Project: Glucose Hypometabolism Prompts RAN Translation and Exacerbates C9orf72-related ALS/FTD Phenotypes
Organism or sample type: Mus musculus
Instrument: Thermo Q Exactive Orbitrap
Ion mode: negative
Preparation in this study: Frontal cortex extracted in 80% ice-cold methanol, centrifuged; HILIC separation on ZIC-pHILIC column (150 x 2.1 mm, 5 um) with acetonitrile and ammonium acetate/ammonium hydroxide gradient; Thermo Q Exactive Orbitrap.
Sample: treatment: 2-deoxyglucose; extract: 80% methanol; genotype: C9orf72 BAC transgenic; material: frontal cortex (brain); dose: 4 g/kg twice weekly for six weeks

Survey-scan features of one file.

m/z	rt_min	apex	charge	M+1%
96.975	12.53	8.5e4	-	-
89.023	12.53	6.8e4	-	-
88.988	12.53	6.7e4	-	-
608.836	12.53	6.5e4	-	-
187.001	12.53	6.0e4	-	-
522.942	12.53	5.6e4	-	-
286.981	12.53	5.0e4	-	-
323.048	12.53	4.9e4	-	-
270.986	12.53	4.9e4	-	-
165.056	12.53	4.4e4	-	-
546.888	12.53	4.3e4	-	-
782.807	12.53	4.3e4	-	-
432.951	12.53	3.3e4	-	-
262.093	12.53	3.2e4	-	-
732.723	12.53	3.1e4	-	-
485.101	12.55	2.9e5	1	15
173.009	12.55	2.1e5	-	-
420.021	12.55	2.0e5	-	-
398.886	12.55	1.6e5	-	-
96.974	12.55	1.3e5	-	-
291.012	12.55	8.3e4	-	-
404.053	12.55	7.9e4	-	-
96.839	12.55	6.6e4	-	-
308.058	12.55	6.5e4	-	-
115.015	12.55	5.3e4	-	-
96.979	12.55	5.1e4	-	-
232.902	12.55	5.0e4	-	-
219.062	12.55	5.0e4	-	-
392.905	12.55	4.5e4	-	-
202.072	12.55	4.3e4	-	-
73.233	12.55	3.9e4	-	-
397.889	12.55	3.7e4	-	-
171.077	12.55	3.6e4	-	-
167.997	12.55	3.2e4	-	-
495.867	12.55	3.1e4	-	-
159.005	12.55	3.0e4	-	-
234.008	12.55	3.0e4	-	-
194.954	12.57	2.8e5	-	-
194.873	12.57	1.6e5	-	-
195.020	12.57	8.0e4	-	-
214.996	12.57	6.5e4	-	-
175.946	12.57	5.4e4	-	-
194.964	12.57	3.7e4	-	-
292.790	12.57	3.5e4	-	-
252.018	12.59	2.2e5	-	-
147.076	12.59	5.2e4	-	-
652.756	12.59	4.7e4	-	-
706.813	12.59	3.9e4	-	-
428.856	12.59	3.6e4	-	-
296.982	12.59	3.3e4	-	-
122.025	12.61	3.1e5	-	-
73.029	12.61	2.3e5	-	-
261.028	12.61	1.5e5	-	-
125.900	12.61	1.5e5	-	-
302.056	12.61	9.2e4	-	-
158.046	12.61	5.1e4	-	-
342.983	12.61	4.8e4	-	-
285.049	12.61	4.1e4	-	-
86.025	12.61	3.8e4	-	-
385.035	12.61	3.7e4	-	-
172.098	12.61	3.2e4	-	-
192.067	12.61	2.9e4	-	-
209.013	12.61	2.8e4	-	-
173.118	12.61	2.8e4	-	-
119.000	12.61	2.7e4	-	-
256.981	12.61	2.6e4	-	-
121.039	12.63	6.1e4	-	-
275.023	12.63	4.3e4	-	-
119.039	12.63	3.9e4	-	-
387.092	12.63	3.8e4	-	-
365.053	12.63	3.5e4	-	-
138.031	12.63	3.2e4	-	-
154.062	12.63	3.1e4	-	-
96.995	12.65	1.4e5	-	-
194.900	12.65	4.7e4	-	-
251.996	12.65	4.1e4	-	-
178.050	12.65	3.7e4	-	-
83.025	12.65	3.6e4	-	-
103.040	12.68	1.5e5	-	-
252.993	12.68	1.4e5	-	-
135.945	12.68	1.2e5	-	-
363.038	12.68	8.3e4	-	-
124.004	12.68	7.3e4	-	-
117.022	12.68	5.3e4	-	-
210.992	12.68	4.9e4	-	-
458.853	12.68	3.7e4	-	-
241.217	12.68	3.4e4	-	-
211.097	12.68	3.0e4	-	-
289.115	12.70	1.2e5	-	-
96.945	12.70	1.2e5	-	-
189.052	12.70	6.3e4	-	-
312.977	12.70	5.9e4	-	-
137.940	12.70	5.6e4	-	-
96.960	12.70	5.4e4	-	-
146.984	12.70	5.3e4	-	-
261.037	12.70	4.5e4	-	-
204.999	12.70	4.5e4	-	-
198.893	12.70	3.5e4	-	-
180.030	12.70	3.0e4	-	-
170.997	12.72	1.5e5	-	-
190.018	12.72	1.1e5	-	-
279.566	12.72	1.1e5	-	-
197.895	12.72	8.3e4	-	-
185.082	12.72	6.8e4	-	-
287.995	12.72	6.5e4	-	-
314.993	12.72	5.1e4	-	-
178.884	12.72	4.2e4	-	-
198.959	12.72	3.8e4	-	-
117.075	12.72	3.4e4	-	-
258.008	12.72	3.2e4	-	-
206.030	12.72	3.1e4	-	-
532.841	12.72	3.1e4	-	-
259.013	12.74	1.1e5	-	-
454.976	12.74	6.9e4	-	-
534.804	12.74	5.0e4	-	-
110.036	12.74	2.7e4	-	-
158.910	12.76	4.8e4	-	-
119.030	12.76	3.6e4	-	-
193.050	12.76	3.1e4	-	-
181.018	12.76	2.9e4	-	-
482.102	12.76	2.9e4	-	-
172.025	12.78	4.3e4	-	-
300.039	12.78	2.5e4	-	-
125.900	12.80	1.1e5	-	-
432.856	12.80	7.1e4	-	-
364.944	12.80	4.8e4	-	-
632.781	12.80	3.6e4	-	-
402.080	12.80	2.8e4	-	-
119.039	12.83	4.2e4	-	-
137.987	12.83	2.6e4	-	-
199.001	12.85	3.7e4	-	-
454.838	12.87	3.7e4	-	-
222.008	12.87	2.8e4	-	-
283.987	12.89	1.3e5	-	-
208.018	12.89	7.4e4	-	-
484.987	12.89	5.9e4	-	-
160.025	12.91	2.2e5	-	-
394.846	12.91	1.6e5	1	10
352.890	12.91	1.1e5	-	-
241.060	12.91	5.6e4	-	-
474.812	12.91	4.3e4	-	-
239.023	12.91	3.9e4	-	-
378.887	12.91	2.6e4	-	-
435.119	12.93	2.1e5	1	20
314.065	12.93	1.5e5	1	11
446.977	12.93	5.1e4	-	-
434.864	12.93	3.3e4	-	-
330.953	12.93	2.8e4	-	-
497.055	12.93	2.6e4	-	-
122.025	12.95	2.6e5	-	-
319.043	12.95	2.3e5	-	-
236.903	12.95	1.4e5	-	-
136.033	12.95	1.2e5	-	-
127.004	12.95	7.5e4	-	-
256.918	12.95	2.6e4	-	-
181.014	12.98	9.0e4	-	-
417.021	12.98	6.9e4	-	-
139.007	12.98	5.2e4	-	-
315.879	12.98	5.1e4	-	-
332.891	13.00	8.3e4	-	-
392.857	13.00	8.0e4	-	-
374.847	13.00	7.3e4	-	-
274.872	13.00	6.2e4	-	-
255.913	13.00	5.9e4	-	-
272.924	13.00	5.5e4	-	-
256.910	13.00	4.4e4	-	-
190.036	13.00	4.1e4	-	-
410.868	13.00	4.1e4	-	-
122.025	13.02	2.5e5	-	-
523.058	13.02	1.3e5	1	22
350.901	13.02	5.2e4	-	-
220.046	13.02	4.9e4	-	-
296.869	13.02	4.3e4	-	-
331.985	13.02	4.2e4	-	-
316.876	13.02	3.7e4	-	-
447.062	13.02	2.5e4	-	-
240.018	13.04	2.3e5	1	8
125.900	13.04	8.2e4	-	-
161.009	13.04	5.6e4	-	-
390.955	13.04	4.4e4	-	-
348.912	13.04	4.3e4	-	-
241.003	13.04	3.7e4	-	-
346.948	13.04	3.5e4	-	-
328.937	13.04	3.1e4	-	-
341.012	13.04	3.0e4	-	-
284.947	13.04	3.0e4	-	-
313.004	13.04	2.9e4	-	-
173.118	13.04	2.6e4	-	-
251.052	13.04	2.5e4	-	-
252.924	13.06	3.0e5	-	-
234.914	13.06	1.5e5	-	-
194.906	13.06	1.3e5	-	-
312.891	13.06	1.2e5	-	-
330.902	13.06	1.2e5	1	20
242.991	13.06	3.5e4	-	-
390.868	13.06	3.5e4	-	-
356.862	13.06	3.2e4	-	-
408.879	13.06	3.1e4	-	-
253.924	13.06	2.9e4	-	-
137.003	13.08	5.3e4	-	-
272.883	13.08	4.7e4	-	-
280.910	13.08	2.7e4	-	-
195.906	13.08	2.5e4	-	-
338.989	13.10	3.4e5	1	7
173.009	13.10	1.8e5	-	-
271.034	13.10	9.9e4	-	-
127.004	13.10	7.9e4	-	-
398.955	13.10	3.8e4	-	-
336.887	13.10	3.6e4	-	-
298.931	13.10	3.0e4	-	-
197.012	13.10	2.9e4	-	-
449.034	13.10	2.9e4	-	-
245.012	13.10	2.9e4	-	-
369.010	13.10	2.7e4	-	-
210.008	13.13	6.6e4	-	-
102.028	13.13	3.9e4	-	-
116.929	13.13	2.7e4	-	-
272.947	13.15	1.1e5	-	-
308.969	13.15	5.0e4	-	-
210.992	13.15	3.6e4	-	-
260.976	13.15	2.7e4	-	-
286.003	13.17	4.3e4	-	-
163.015	13.17	2.9e4	-	-
133.225	13.19	5.0e4	-	-
184.061	13.19	4.3e4	-	-
558.004	13.19	4.3e4	-	-
249.150	13.19	4.0e4	-	-
226.996	13.19	2.6e4	-	-
185.057	13.19	2.5e4	-	-
71.014	13.21	2.9e5	-	-
133.004	13.21	1.1e5	-	-
384.033	13.21	1.0e5	-	-
482.009	13.21	7.2e4	-	-
579.986	13.21	4.3e4	-	-
211.134	13.21	3.6e4	-	-
152.046	13.21	2.9e4	-	-
123.045	13.21	2.9e4	-	-
120.045	13.21	2.6e4	-	-
122.025	13.23	3.2e5	-	-
460.028	13.23	2.8e5	1	13
464.946	13.23	1.3e5	-	-
315.957	13.23	7.9e4	-	-
141.019	13.23	7.6e4	-	-
252.973	13.23	7.3e4	-	-
420.091	13.23	3.4e4	-	-
333.027	13.23	3.3e4	-	-
267.036	13.25	1.2e5	-	-
238.977	13.25	9.5e4	-	-
72.993	13.25	9.3e4	-	-
725.108	13.25	6.5e4	-	-
159.010	13.25	4.4e4	-	-
126.056	13.25	4.1e4	-	-
496.072	13.25	3.3e4	-	-
168.991	13.27	1.5e5	-	-
132.804	13.27	1.3e5	-	-
133.226	13.27	1.1e5	-	-
139.015	13.27	6.6e4	-	-
289.017	13.27	6.1e4	-	-
303.012	13.27	5.2e4	-	-
111.045	13.27	4.0e4	-	-
290.982	13.27	3.6e4	-	-
119.025	13.27	3.4e4	-	-
151.061	13.29	6.6e4	-	-
215.017	13.29	5.1e4	-	-
222.008	13.29	5.0e4	-	-
351.038	13.29	4.4e4	-	-
247.166	13.29	4.2e4	-	-
114.999	13.29	4.1e4	-	-
348.026	13.29	4.1e4	-	-
115.051	13.29	3.3e4	-	-
349.022	13.31	1.9e5	1	15
535.037	13.31	7.5e4	-	-
622.080	13.31	6.0e4	-	-
479.007	13.31	3.8e4	-	-
201.113	13.31	3.8e4	-	-
189.052	13.31	3.4e4	-	-
127.076	13.31	3.2e4	-	-
465.947	13.31	3.0e4	-	-
232.939	13.31	2.8e4	-	-
125.900	13.33	9.3e4	-	-
472.908	13.33	3.6e4	-	-
199.097	13.33	2.5e4	-	-
394.931	13.35	1.1e5	-	-
167.002	13.35	9.7e4	-	-
401.029	13.35	5.7e4	-	-
261.026	13.35	5.4e4	-	-
100.040	13.35	3.9e4	-	-
163.004	13.35	2.8e4	-	-
96.966	13.35	2.7e4	-	-
393.044	13.38	1.4e5	1	13
536.069	13.38	9.6e4	-	-
391.946	13.38	5.5e4	-	-
349.054	13.38	4.8e4	-	-
685.006	13.38	4.5e4	-	-
119.039	13.38	4.1e4	-	-
135.051	13.38	2.9e4	-	-
392.943	13.40	2.5e5	1	19
313.969	13.40	2.1e5	-	-
357.070	13.40	9.8e4	-	-
587.030	13.40	6.1e4	-	-
241.002	13.40	4.0e4	-	-
378.981	13.40	3.8e4	-	-
467.044	13.40	3.4e4	-	-
356.999	13.42	3.4e5	1	7
210.008	13.42	2.2e5	1	8
280.013	13.42	8.2e4	-	-
114.999	13.42	7.0e4	-	-
519.052	13.42	5.7e4	-	-
114.971	13.42	5.3e4	-	-
416.966	13.44	8.2e4	-	-
341.025	13.44	6.1e4	-	-
384.957	13.44	4.8e4	-	-
166.975	13.44	4.0e4	-	-
470.920	13.44	3.6e4	-	-
157.014	13.44	3.1e4	-	-
306.979	13.44	3.0e4	-	-
254.913	13.46	2.0e5	-	-
235.992	13.46	1.6e5	-	-
125.900	13.46	1.1e5	-	-
127.004	13.46	9.6e4	-	-
314.880	13.46	8.8e4	-	-
166.054	13.46	4.8e4	-	-
209.009	13.46	3.2e4	-	-
217.072	13.48	3.4e4	-	-
210.992	13.50	1.3e5	-	-
535.118	13.52	5.9e4	-	-
237.987	13.52	3.3e4	-	-
373.065	13.54	3.1e5	1	12
297.070	13.54	1.1e5	-	-
189.004	13.54	9.1e4	-	-
395.047	13.54	5.6e4	-	-
415.022	13.54	5.2e4	-	-
146.009	13.54	3.4e4	-	-
229.035	13.54	3.3e4	-	-
300.040	13.54	3.1e4	-	-
257.078	13.54	3.1e4	-	-
165.019	13.57	1.7e5	-	-
274.872	13.57	3.4e4	-	-
194.997	13.59	9.0e4	-	-
112.999	13.61	2.8e5	-	-
402.995	13.61	5.8e4	-	-
298.931	13.61	3.0e4	-	-
170.997	13.63	1.1e5	-	-
127.004	13.63	8.4e4	-	-
318.094	13.63	4.3e4	-	-
195.030	13.63	3.8e4	-	-
225.985	13.65	1.0e5	-	-
274.003	13.65	3.3e4	-	-
313.891	13.65	2.7e4	-	-
337.000	13.67	3.0e5	1	8
260.026	13.67	1.8e5	-	-
341.072	13.67	1.4e5	1	13
414.977	13.67	7.5e4	-	-
390.869	13.67	3.5e4	-	-
519.052	13.67	3.4e4	-	-
189.124	13.67	2.7e4	-	-
466.943	13.69	7.9e4	-	-
503.126	13.69	5.2e4	-	-
349.096	13.69	3.2e4	-	-
390.954	13.69	3.0e4	-	-
261.073	13.72	2.3e5	1	11
481.050	13.72	6.8e4	-	-
243.062	13.72	6.1e4	-	-
97.029	13.72	3.4e4	-	-
199.969	13.74	1.1e5	-	-
160.025	13.74	1.1e5	-	-
176.020	13.74	3.0e4	-	-
310.988	13.76	1.5e5	-	-
127.004	13.76	7.9e4	-	-
175.036	13.76	4.2e4	-	-
388.966	13.78	2.7e5	1	15
731.104	13.78	3.5e4	-	-
272.000	13.80	2.7e5	-	-
323.081	13.80	2.2e5	1	12
633.127	13.80	1.4e5	1	25
709.122	13.80	6.1e4	-	-
338.066	13.80	6.1e4	-	-
306.067	13.80	5.6e4	-	-
655.109	13.80	3.8e4	-	-
309.992	13.80	3.4e4	-	-
135.025	13.80	3.1e4	-	-
169.014	13.80	2.9e4	-	-
304.079	13.82	9.8e4	-	-
125.900	13.82	7.5e4	-	-
200.056	13.82	5.9e4	-	-
247.057	13.87	3.2e5	1	9
229.046	13.87	1.3e5	-	-
280.013	13.87	5.4e4	-	-
119.031	13.87	3.1e4	-	-
182.997	13.89	1.9e5	-	-
308.072	13.89	2.7e4	-	-
190.036	13.91	1.1e5	-	-
113.036	13.91	7.0e4	-	-
507.140	13.93	7.4e4	-	-
254.921	13.93	3.4e4	-	-
426.889	13.93	3.3e4	-	-
340.940	13.93	2.8e4	-	-
184.986	13.95	2.9e5	-	-
282.029	13.95	9.6e4	-	-
317.099	13.95	9.0e4	-	-
